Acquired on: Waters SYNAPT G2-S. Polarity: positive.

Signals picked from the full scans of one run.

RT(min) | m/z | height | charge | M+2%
0.60 | 157.134 | 9.2e3 | - | -
0.60 | 317.017 | 5.9e3 | - | -
0.65 | 200.041 | 1.2e4 | - | -
0.65 | 130.050 | 4.9e3 | - | -
0.70 | 175.119 | 1.0e4 | - | -
0.70 | 156.077 | 6.7e3 | - | -
0.70 | 110.071 | 6.3e3 | - | -
0.70 | 130.086 | 4.6e3 | - | -
0.70 | 664.118 | 4.5e3 | - | -
0.70 | 497.236 | 1.9e3 | - | -
0.75 | 348.070 | 4.2e3 | - | -
0.75 | 666.130 | 2.5e3 | - | -
0.75 | 216.129 | 2.4e3 | - | -
0.75 | 449.286 | 1.5e3 | - | -
0.81 | 343.295 | 7.1e3 | - | -
0.81 | 172.095 | 3.2e3 | - | -
0.86 | 996.602 | 5.7e3 | - | -
0.86 | 221.123 | 2.2e3 | - | -
0.86 | 230.145 | 2.2e3 | - | -
0.86 | 240.171 | 2.0e3 | - | -
0.86 | 264.132 | 1.8e3 | - | -
0.86 | 337.236 | 1.8e3 | - | -
0.91 | 424.283 | 8.9e3 | - | -
0.91 | 455.334 | 1.7e3 | - | -
0.91 | 892.541 | 1.6e3 | - | -
0.96 | 409.281 | 1.3e4 | - | -
0.96 | 310.236 | 8.7e3 | - | -
0.96 | 468.390 | 5.0e3 | - | -
0.96 | 371.327 | 4.3e3 | - | -
0.96 | 596.288 | 3.4e3 | - | -
0.96 | 277.178 | 2.2e3 | - | -
0.96 | 249.184 | 2.0e3 | - | -
0.96 | 331.213 | 1.6e3 | - | -
1.04 | 125.987 | 1.9e3 | - | -
1.09 | 678.478 | 1.4e4 | - | -
1.09 | 545.344 | 3.0e3 | - | -
1.09 | 374.327 | 1.9e3 | - | -
1.09 | 936.568 | 1.6e3 | - | -
1.14 | 620.228 | 4.8e3 | 1 | -
1.14 | 182.063 | 2.1e3 | - | -
1.14 | 124.076 | 1.6e3 | - | -
1.19 | 176.092 | 3.0e3 | - | -
1.19 | 239.089 | 2.1e3 | - | -
1.19 | 242.284 | 1.8e3 | - | -
1.19 | 195.133 | 1.5e3 | - | -
1.24 | 437.314 | 6.4e3 | - | -
1.24 | 421.341 | 5.3e3 | - | -
1.24 | 321.241 | 2.2e3 | - | -
1.29 | 601.287 | 8.1e3 | 1 | -
1.29 | 540.446 | 2.5e3 | - | -
1.29 | 313.273 | 2.1e3 | - | -
1.29 | 407.188 | 1.9e3 | - | -
1.29 | 139.050 | 1.8e3 | - | -
1.34 | 372.347 | 6.0e3 | - | -
1.34 | 556.441 | 5.2e3 | - | -
1.34 | 512.415 | 5.1e3 | - | -
1.34 | 144.982 | 3.8e3 | - | -
1.34 | 390.297 | 2.8e3 | - | -
1.34 | 105.954 | 2.4e3 | - | -
1.34 | 210.160 | 2.0e3 | - | -
1.34 | 980.594 | 1.8e3 | - | -
1.34 | 312.167 | 1.6e3 | - | -
1.34 | 477.308 | 1.5e3 | - | -
1.39 | 121.040 | 3.0e3 | - | -
1.39 | 121.966 | 2.9e3 | - | -
1.39 | 719.444 | 2.2e3 | - | -
1.39 | 146.981 | 1.7e3 | - | -
1.39 | 158.096 | 1.6e3 | - | -
1.39 | 118.123 | 1.6e3 | - | -
1.44 | 363.310 | 3.1e3 | - | -
1.44 | 222.113 | 1.9e3 | - | -
1.44 | 170.130 | 1.6e3 | - | -
1.44 | 749.462 | 1.5e3 | - | -
1.52 | 174.128 | 1.6e3 | - | -
1.57 | 719.944 | 1.8e3 | - | -
1.57 | 621.439 | 1.5e3 | - | -
1.62 | 184.074 | 4.5e3 | - | -
1.72 | 503.308 | 1.7e3 | - | -
1.77 | 171.118 | 1.6e3 | - | -
1.82 | 400.378 | 8.7e3 | - | -
1.82 | 584.474 | 3.1e3 | - | -
1.82 | 241.203 | 1.9e3 | - | -
1.82 | 344.228 | 1.6e3 | - | -
1.82 | 581.894 | 1.6e3 | - | -
1.82 | 609.281 | 1.5e3 | - | -
1.87 | 540.447 | 3.5e3 | - | -
1.92 | 372.347 | 9.0e3 | - | -
1.92 | 496.420 | 3.4e3 | - | -
1.92 | 168.047 | 1.6e3 | - | -
2.00 | 333.146 | 1.8e3 | - | -
2.05 | 337.235 | 1.7e3 | - | -
2.05 | 645.903 | 1.5e3 | - | -
2.10 | 114.111 | 2.2e3 | - | -
2.10 | 482.860 | 2.0e3 | - | -
2.10 | 193.159 | 1.8e3 | - | -
2.10 | 1084.656 | 1.6e3 | - | -
2.10 | 441.322 | 1.5e3 | - | -
2.15 | 546.398 | 1.8e3 | - | -
2.15 | 331.214 | 1.7e3 | - | -
2.25 | 634.447 | 1.8e3 | - | -
